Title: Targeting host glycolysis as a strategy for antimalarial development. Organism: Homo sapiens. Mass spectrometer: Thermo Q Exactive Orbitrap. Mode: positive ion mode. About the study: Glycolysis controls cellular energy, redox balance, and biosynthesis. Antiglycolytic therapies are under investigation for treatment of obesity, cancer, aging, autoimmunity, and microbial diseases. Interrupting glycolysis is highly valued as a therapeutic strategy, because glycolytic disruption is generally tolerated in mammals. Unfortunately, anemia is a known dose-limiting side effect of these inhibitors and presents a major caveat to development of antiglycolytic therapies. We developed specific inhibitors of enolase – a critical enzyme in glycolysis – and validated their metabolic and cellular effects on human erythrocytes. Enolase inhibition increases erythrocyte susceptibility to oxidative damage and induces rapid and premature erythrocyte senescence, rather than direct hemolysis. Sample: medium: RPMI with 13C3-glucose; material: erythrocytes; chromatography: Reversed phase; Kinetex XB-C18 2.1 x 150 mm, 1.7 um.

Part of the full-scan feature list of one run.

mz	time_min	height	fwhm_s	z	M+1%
613.160	2.42	1.9e5	18	-	-
204.967	2.42	1.4e5	51	-	-
308.081	2.43	2.4e5	14	-	-
179.972	2.43	1.2e5	48	-	-
100.113	2.43	6.3e4	9	-	-
108.518	2.43	5.9e4	7	-	-
79.032	2.44	6.9e4	4	-	-
100.080	2.44	6.5e4	10	-	-
112.121	2.44	5.6e4	7	-	-
100.014	2.46	1.4e5	7	-	-
146.118	2.46	6.0e4	14	-	-
243.922	2.46	5.2e4	3	-	-
168.066	2.46	5.2e4	4	-	-
158.986	2.48	6.6e4	11	-	-
161.060	2.48	6.1e4	15	-	-
144.081	2.48	5.9e4	10	-	-
167.056	2.49	5.8e4	5	-	-
118.943	2.50	1.5e5	11	-	-
181.951	2.50	1.5e5	37	-	-
88.005	2.50	9.2e4	35	-	-
129.054	2.50	7.3e4	22	-	-
185.984	2.50	6.6e4	16	-	-
169.089	2.50	6.4e4	20	-	-
149.961	2.50	6.2e4	7	-	-
355.070	2.50	6.2e4	5	-	-
185.989	2.50	5.5e4	6	-	-
200.972	2.51	2.6e5	59	-	-
171.100	2.51	7.6e4	15	-	-
87.526	2.51	6.8e4	5	-	-
109.077	2.51	6.0e4	9	-	-
178.058	2.52	6.4e4	28	-	-
180.066	2.52	5.0e4	6	-	-
86.033	2.53	5.8e4	10	-	-
120.981	2.54	7.7e4	35	-	-
205.927	2.54	7.3e4	14	-	-
201.123	2.54	5.8e4	16	-	-
227.983	2.55	9.8e4	51	-	-
105.037	2.55	8.3e4	33	-	-
234.957	2.55	8.0e4	22	-	-
165.983	2.55	7.4e4	5	-	-
135.970	2.55	5.8e4	5	-	-
275.889	2.58	5.6e4	4	-	-
100.015	2.60	1.2e5	13	-	-
185.901	2.60	1.0e5	19	-	-
203.912	2.60	9.1e4	15	-	-
100.080	2.60	5.6e4	8	-	-
198.909	2.60	5.5e4	5	-	-
187.917	2.61	1.8e5	18	-	-
275.915	2.61	8.1e4	16	-	-
228.944	2.61	7.6e4	15	-	-
290.899	2.61	7.6e4	12	-	-
79.002	2.61	6.8e4	4	-	-
267.883	2.61	6.2e4	7	-	-
201.008	2.62	2.1e5	60	-	-
256.938	2.62	5.8e4	6	-	-
99.532	2.63	2.0e5	27	-	-
108.081	2.63	6.4e4	11	-	-
163.148	2.64	5.7e4	11	-	-
233.922	2.65	1.1e5	22	-	-
116.079	2.65	6.6e4	20	-	-
169.159	2.65	6.3e4	5	-	-
152.128	2.65	5.8e4	8	-	-
79.520	2.65	5.7e4	7	-	-
189.128	2.65	5.2e4	4	-	-
355.070	2.66	5.2e4	5	-	-
193.144	2.67	5.8e4	7	-	-
131.049	2.68	7.4e4	21	-	-
129.055	2.69	8.4e4	19	-	-
186.076	2.71	5.8e4	11	-	-
156.066	2.71	5.5e4	13	-	-
77.071	2.72	6.0e4	12	-	-
168.066	2.72	5.9e4	15	-	-
103.055	2.74	6.8e4	15	-	-
157.061	2.75	4.8e4	7	-	-
134.060	2.77	4.4e4	5	-	-
81.020	2.80	4.6e4	4	-	-
100.080	2.82	7.2e4	5	-	-
86.033	2.82	5.1e4	6	-	-
128.115	2.82	4.7e4	5	-	-
128.971	2.82	4.5e4	4	-	-
131.107	2.83	5.8e4	23	-	-
166.050	2.84	5.2e4	6	-	-
175.148	2.86	4.6e4	7	-	-
352.117	2.87	6.0e4	5	-	-
172.097	2.87	4.6e4	7	-	-
168.961	2.87	4.5e4	7	-	-
134.060	2.89	5.0e4	6	-	-
118.066	2.90	5.1e4	10	-	-
157.061	2.90	4.3e4	4	-	-
241.216	2.92	4.8e4	4	-	-
